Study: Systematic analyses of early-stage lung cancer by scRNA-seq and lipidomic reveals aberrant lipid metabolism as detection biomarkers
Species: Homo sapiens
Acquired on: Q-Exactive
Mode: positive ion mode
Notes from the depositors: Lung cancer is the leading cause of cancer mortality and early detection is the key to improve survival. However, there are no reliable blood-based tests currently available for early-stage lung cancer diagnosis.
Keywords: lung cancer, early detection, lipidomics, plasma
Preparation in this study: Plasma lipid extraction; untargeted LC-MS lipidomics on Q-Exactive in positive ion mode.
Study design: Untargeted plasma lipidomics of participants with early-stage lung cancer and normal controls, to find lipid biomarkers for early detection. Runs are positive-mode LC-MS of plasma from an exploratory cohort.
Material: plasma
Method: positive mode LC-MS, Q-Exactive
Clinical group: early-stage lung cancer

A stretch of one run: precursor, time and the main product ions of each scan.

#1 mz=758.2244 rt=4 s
strong (>30%): 299.0624 91.0581 167.0559 73.0477 359.0297
medium (5-30%): 91.9305 429.0893 239.0957 225.0452 503.1067 149.0457 184.0741 344.9778 281.0529 300.0636 285.0112 504.1125 415.0390

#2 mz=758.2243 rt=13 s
strong (>30%): 299.0620 91.0580 73.0476 167.0553 503.1068 429.0895 91.9313 239.0956 359.0278
medium (5-30%): 225.0432 344.9774 184.0742 281.0522 300.0618 355.0727 415.0367 283.0320 285.0096

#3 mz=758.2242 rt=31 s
strong (>30%): 299.0621 91.0581 167.0556 73.0476 359.0293 503.1082
medium (5-30%): 239.0957 225.0439 149.0453 184.0735 281.0519 91.9337 355.0718 91.9279 429.0941 344.9758 504.1116 649.8382

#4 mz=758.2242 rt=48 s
strong (>30%): 299.0625 91.0580 167.0559 73.0476 359.0280 239.0958
medium (5-30%): 225.0439 503.1068 91.9323 344.9773 285.0110 281.0520 758.2195 184.0743 149.0450 429.0882 365.4083 300.0626

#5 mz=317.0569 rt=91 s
strong (>30%): 317.0566 231.0558 289.0615
medium (5-30%): 243.0555
weak (<5%): 290.0638 88.1127 232.0599 91.9304 102.1287 271.0510 261.0674 227.0622 169.0560 253.2977 183.0708

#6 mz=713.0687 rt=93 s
strong (>30%): 179.0408 177.0437 285.0475 338.0513 340.0482 287.0453 283.0506
medium (5-30%): 88.0644 181.0379 336.0533 71.0380 391.0538 393.0513 73.0349 342.0443
weak (<5%): 90.0614 446.0557 232.0442

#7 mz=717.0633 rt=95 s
strong (>30%): 179.0411 287.0448 181.0384 285.0467 340.0483 177.0439 289.0419 342.0444
medium (5-30%): 88.0643 338.0501 89.0603 71.0379 73.0350 183.0349 91.9325 395.0499 90.0615 232.0458

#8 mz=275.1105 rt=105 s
strong (>30%): 126.1281
medium (5-30%): 275.1107
weak (<5%): 127.1317

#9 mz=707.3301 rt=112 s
strong (>30%): 403.1872 59.0614
medium (5-30%): 492.2147 524.2407 388.1645 373.1393 404.1893 556.2642 611.2521
weak (<5%): 299.1410 152.0712 643.2764 194.0819 555.2615 91.9323 184.0748 493.2166 88.1129

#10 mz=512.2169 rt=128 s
strong (>30%): 195.0421 495.1918 83.0499
medium (5-30%): 439.1290 496.1954 189.0316 165.0315 181.0264 113.0004 313.1205 369.1832 245.0940 127.0159
weak (<5%): 196.0456 440.1326 55.0219 227.0472 57.0708

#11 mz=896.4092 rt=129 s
strong (>30%): 465.1814 119.0861 331.1312 433.1548
medium (5-30%): 387.1941 135.0808 175.0158 415.2125 466.1845 377.0921 117.0105 83.0500 181.0264 409.1188
weak (<5%): 107.0862 275.0693 332.1346 369.1830

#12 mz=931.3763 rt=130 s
strong (>30%): 517.1741
medium (5-30%): 518.1771 437.1944
weak (<5%): 195.0422

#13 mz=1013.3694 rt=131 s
strong (>30%): 549.2003 517.1742 487.1635
medium (5-30%): 519.1886 550.2039 518.1770 488.1667 127.0160
weak (<5%): 189.0316 249.0507 520.1917 148.9980 227.0686

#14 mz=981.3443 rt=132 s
strong (>30%): 517.1740 487.1632
medium (5-30%): 518.1775 488.1676

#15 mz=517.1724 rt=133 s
strong (>30%): 517.1741 102.1284
medium (5-30%): 103.1317
weak (<5%): 60.0817 195.0422 119.0861 91.9321 85.1021 59.0613

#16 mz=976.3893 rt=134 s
strong (>30%): 495.1921 195.0421 439.1290 465.1805
medium (5-30%): 83.0498 496.1953 433.1557 331.1312 369.1821 313.1207 181.0262 387.1943 175.0161 466.1879 165.0318
weak (<5%): 377.0919 127.0159 245.0938

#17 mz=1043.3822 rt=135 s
strong (>30%): 517.1738 549.2004
medium (5-30%): 550.2040 518.1769
weak (<5%): 127.0159 91.9301 597.1514 547.5601 294.0919

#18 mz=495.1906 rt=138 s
strong (>30%): 195.0422 495.1921 83.0499
medium (5-30%): 439.1294 189.0316 165.0315 113.0004 181.0264 245.0945
weak (<5%): 55.0552 196.0458 313.1213 440.1327 369.1817 127.0162 71.0501 57.0708 55.0218

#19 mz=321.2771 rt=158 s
strong (>30%): 209.1514 321.2764
medium (5-30%): 211.0973 305.1335 195.1386 303.1374 304.1400 210.1538 57.0707
weak (<5%): 149.1326 59.0612 139.0734 91.9335 196.1418 212.0997 109.1013 209.1312 127.0728

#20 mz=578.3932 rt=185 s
strong (>30%): 184.0737
medium (5-30%): 520.3411 86.0972 125.0002
weak (<5%): 59.0613 521.3442 185.0771 60.0817 104.1075

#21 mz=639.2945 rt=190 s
strong (>30%): 59.0613
medium (5-30%): 91.9301
weak (<5%): 88.1127 86.0973 418.9706 248.9123 147.1173 89.0606 59.9611 165.0052 127.9566

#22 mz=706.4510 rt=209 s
strong (>30%): 259.1697
medium (5-30%): 203.1071 260.1732 59.0614
weak (<5%): 57.0707 88.1129 189.0319

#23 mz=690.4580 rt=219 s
strong (>30%): 259.1695
medium (5-30%): 203.1071 260.1731 59.0612
weak (<5%): 57.0707 188.0839 673.2744 204.1104

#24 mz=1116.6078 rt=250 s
strong (>30%): 480.3094 339.2899
medium (5-30%): 462.2986 481.3147 91.9305 340.2938 308.2944
weak (<5%): 121.1015 155.0109 95.0862 83.0864 562.9265 184.0737 463.3023 467.4739 216.0627 97.1014 98.9850

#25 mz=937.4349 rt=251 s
strong (>30%): 301.1416 659.2894
medium (5-30%): 660.2917 91.9298 302.1454

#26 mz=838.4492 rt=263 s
strong (>30%): 111.0922 170.1292
medium (5-30%): 91.9311
weak (<5%): 70.0658 171.1324 508.2529 59.0612 119.0290 314.8372 78.0205 85.9898

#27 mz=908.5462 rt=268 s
strong (>30%): 259.1701 203.1077
medium (5-30%): 91.9314 184.0733 219.1023 260.1749 371.2294 163.0397 322.9909 212.1284 385.4000 407.7693 384.7700 309.3168

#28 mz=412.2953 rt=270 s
strong (>30%): 376.3195
medium (5-30%): 412.2966 377.3228 59.0604

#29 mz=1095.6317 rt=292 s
strong (>30%): 427.3040 691.3143
medium (5-30%): 428.3074 692.3188 184.0741
weak (<5%): 91.9294

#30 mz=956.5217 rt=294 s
strong (>30%): 184.0739
medium (5-30%): 86.0971 956.5154 91.9304 125.0003 185.0778
weak (<5%): 104.1079 80.0745 581.3701 633.1804 334.9644 252.7667

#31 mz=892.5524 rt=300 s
strong (>30%): 219.1019 259.1697 163.0392
medium (5-30%): 203.1069 260.1730 892.5573 220.1053 219.1753 745.3923 184.0739
weak (<5%): 541.2795 104.1079 188.0825 219.0804 763.3998 164.0426 527.3029 259.1486

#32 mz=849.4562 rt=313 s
strong (>30%): 59.0613 184.0740
medium (5-30%): 91.9283 671.3450 91.9345 125.0003
weak (<5%): 86.0971 104.1076 524.3441 580.2928 189.0309 73.0291 187.9248 243.8159 136.0133 96.9473 71.0129

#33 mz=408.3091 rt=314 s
strong (>30%): 81.0193 250.1782 94.0270 221.1755
medium (5-30%): 266.1731 236.1623 178.1204 206.1521 251.1817 164.1049 136.0737 150.0892 108.0426 192.1364 89.0604 406.2928 362.3035 222.1806

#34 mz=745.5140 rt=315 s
strong (>30%): 313.2057 59.0614 331.2163 415.2376
medium (5-30%): 295.1943 369.2311 387.2419 314.2090 416.2407 699.5101
weak (<5%): 607.4639 332.2190 625.4760 149.0126 112.9916 131.0020 336.2227 56.9657

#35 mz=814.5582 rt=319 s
strong (>30%): 631.4921 814.5541 86.0972
medium (5-30%): 632.4957 755.4845 146.9825 184.0738 441.1989 487.1624 488.1662 313.2060
weak (<5%): 442.2050 756.4949 95.0864 295.1955 71.0737 331.2179 59.0612

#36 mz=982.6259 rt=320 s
strong (>30%): 259.1698
medium (5-30%): 184.0742 203.1073 260.1732 219.1023 86.0973 91.9330
weak (<5%): 163.0392 219.1749 555.2229 188.0837 104.1074 125.0003 603.0097

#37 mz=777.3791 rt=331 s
strong (>30%): 88.1129
medium (5-30%): 59.0613 89.1160

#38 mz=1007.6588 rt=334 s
strong (>30%): 184.0739
medium (5-30%): 86.0973 125.0003
weak (<5%): 185.0772 91.9335 91.9275 98.9848

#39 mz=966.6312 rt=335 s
strong (>30%): 259.1697
medium (5-30%): 203.1072 260.1731 184.0739
weak (<5%): 188.0837

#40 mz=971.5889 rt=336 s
strong (>30%): 971.5877 184.0739
medium (5-30%): 86.0972 125.0004 529.2791 693.3992
weak (<5%): 443.2418 719.4133 369.2038 107.9567 301.1782 219.1750 259.1701 185.0773 385.1977 694.4030 107.9486 459.2379

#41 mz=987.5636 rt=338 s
strong (>30%): 184.0738 987.5651
medium (5-30%): 86.0973 125.0004
weak (<5%): 923.2355 213.7881 650.1334 590.3354

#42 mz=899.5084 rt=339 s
strong (>30%): 184.0739 899.5060
medium (5-30%): 86.0973 91.9301 125.0005
weak (<5%): 848.5561 185.0782 88.1125

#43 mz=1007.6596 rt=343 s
strong (>30%): 184.0738
medium (5-30%): 86.0972 125.0001 91.9304
weak (<5%): 853.3087 185.0775 467.9808 172.0414 243.8083 180.0184 104.1078

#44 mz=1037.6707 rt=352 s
strong (>30%): 184.0738
medium (5-30%): 86.0973 91.9312 125.0002 933.5761 259.1702
weak (<5%): 772.9091 578.8500 435.8815 367.3670 157.8306 301.7310 283.7084 77.0138

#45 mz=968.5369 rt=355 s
strong (>30%): 184.0738
medium (5-30%): 86.0972 968.5411 125.0000
weak (<5%): 91.9309

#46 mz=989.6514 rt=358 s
strong (>30%): 184.0739
medium (5-30%): 86.0970 125.0001 91.9336 91.9278
weak (<5%): 602.0156 384.3479 699.5203 185.0769 265.1332 237.1309 149.1414

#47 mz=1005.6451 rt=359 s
strong (>30%): 184.0740
medium (5-30%): 86.0973 259.1702 125.0004
weak (<5%): 91.9313 104.1074 531.7807 143.1585 396.6826 450.7743 77.1012 73.8841

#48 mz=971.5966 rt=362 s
strong (>30%): 184.0739 897.5137
medium (5-30%): 898.5192 86.0972 125.0004 858.4550 869.5179 91.9294 219.1751 896.5103 859.4553 857.4389 915.5200 185.0775
weak (<5%): 870.5235 71.0736 104.1078 829.4415

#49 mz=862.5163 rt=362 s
strong (>30%): 184.0739
medium (5-30%): 86.0973 862.5121 125.0003 91.9306
weak (<5%): 185.0781

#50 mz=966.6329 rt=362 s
strong (>30%): 219.1019 259.1697 163.0392 184.0741
medium (5-30%): 203.1072 219.1745 91.9308 260.1736 163.1124 220.1055
weak (<5%): 86.0974 820.4713 219.1223 745.3902 764.4094 527.2967 83.0498 125.0003

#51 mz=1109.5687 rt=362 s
strong (>30%): 1109.5640 184.0736
medium (5-30%): 86.0971 125.0001 91.9329 681.5462 369.1806 543.1868
weak (<5%): 91.9279 119.0860 134.0179

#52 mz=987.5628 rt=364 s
strong (>30%): 184.0739 913.4910
medium (5-30%): 86.0973 914.4810 91.9302 987.5512 125.0001 791.4386
weak (<5%): 891.3759 912.4719 735.2441 569.3796 99.9305 455.3555 365.4039 122.0820

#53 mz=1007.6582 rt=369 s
strong (>30%): 184.0736
medium (5-30%): 86.0971 91.9323 125.0002 737.7306
weak (<5%): 351.2310 667.1409 219.1039

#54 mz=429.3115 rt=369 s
strong (>30%): 390.3349 391.3380
medium (5-30%): 392.3413 429.3123 376.3188
weak (<5%): 377.3217 91.9310 174.1498

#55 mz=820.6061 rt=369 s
strong (>30%): 184.0739
medium (5-30%): 86.0972 125.0003 91.9310 802.6021 784.5966
weak (<5%): 60.0817

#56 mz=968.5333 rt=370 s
strong (>30%): 184.0738
medium (5-30%): 968.5372 86.0972 259.1706 125.0002 260.1734
weak (<5%): 91.9339 91.9279 219.1030 185.0776

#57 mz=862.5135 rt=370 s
strong (>30%): 184.0738
medium (5-30%): 86.0972 862.5131 125.0004
weak (<5%): 60.0817

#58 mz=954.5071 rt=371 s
strong (>30%): 184.0738
medium (5-30%): 86.0972 125.0003 91.9296 954.5075
weak (<5%): 185.0779

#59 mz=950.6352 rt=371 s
strong (>30%): 259.1697 184.0739
medium (5-30%): 203.1074 260.1729 91.9307 86.0971
weak (<5%): 188.0841 125.0004 246.1469

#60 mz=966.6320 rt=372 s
strong (>30%): 259.1695
medium (5-30%): 203.1071 260.1728 219.1743 184.0740
weak (<5%): 188.0833 161.0959 219.1016

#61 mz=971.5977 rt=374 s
strong (>30%): 184.0737
medium (5-30%): 86.0972 938.5894 125.0002 185.0771 219.1755
weak (<5%): 369.2048 301.1782

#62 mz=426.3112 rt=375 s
strong (>30%): 390.3349 426.3116
medium (5-30%): 391.3383 376.3185
weak (<5%): 88.1128

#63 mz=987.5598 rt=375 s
strong (>30%): 184.0737 987.5693 86.0973
medium (5-30%): 125.0001 954.5474
weak (<5%): 719.3939 955.5587 393.8386 336.9919 301.0205 172.0831 95.0364 126.0562

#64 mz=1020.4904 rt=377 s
strong (>30%): 184.0738
medium (5-30%): 86.0971 1020.4844 125.0003 91.9315
weak (<5%): 185.0769

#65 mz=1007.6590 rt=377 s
strong (>30%): 184.0737
medium (5-30%): 86.0973 91.9284 125.0004 185.0768 818.6700 1007.6495 534.8563 114.9815

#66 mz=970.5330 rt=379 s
strong (>30%): 184.0737
medium (5-30%): 86.0972 970.5335 125.0002
weak (<5%): 185.0775 91.9313 71.0737

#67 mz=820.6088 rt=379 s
strong (>30%): 184.0739
medium (5-30%): 86.0972 125.0002 802.5920 91.9315
weak (<5%): 59.0613 784.5802 60.0817 803.5696

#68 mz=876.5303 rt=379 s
strong (>30%): 184.0740
medium (5-30%): 86.0971 876.5242 125.0002 91.9291
weak (<5%): 396.9021 91.9339 88.1130 198.0892 378.3994 657.9092

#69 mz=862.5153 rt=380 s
strong (>30%): 184.0739
medium (5-30%): 86.0972 862.5143 125.0003
weak (<5%): 60.0817 185.0780

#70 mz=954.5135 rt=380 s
strong (>30%): 184.0739
medium (5-30%): 86.0972 125.0003 954.5081
weak (<5%): 185.0770

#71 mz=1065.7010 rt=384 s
strong (>30%): 184.0737
medium (5-30%): 86.0971 125.0002 933.5720 132.9057
weak (<5%): 934.5871 98.9851 91.9304 772.7676 494.7944 464.6777 872.1479 966.4884 185.0772 244.9235

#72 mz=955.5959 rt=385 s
strong (>30%): 184.0739 955.5936
medium (5-30%): 86.0972 125.0002 219.1746 91.9319 369.2040
weak (<5%): 677.4042 301.1799 185.0777 703.4203 443.2454

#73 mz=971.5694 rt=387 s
strong (>30%): 184.0739 971.5661
medium (5-30%): 86.0973 125.0003 897.5128 185.0776
weak (<5%): 898.5231 91.9309 107.9544

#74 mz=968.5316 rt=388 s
strong (>30%): 184.0738
medium (5-30%): 86.0972 968.5304 125.0002 259.1691
weak (<5%): 185.0770 91.9318
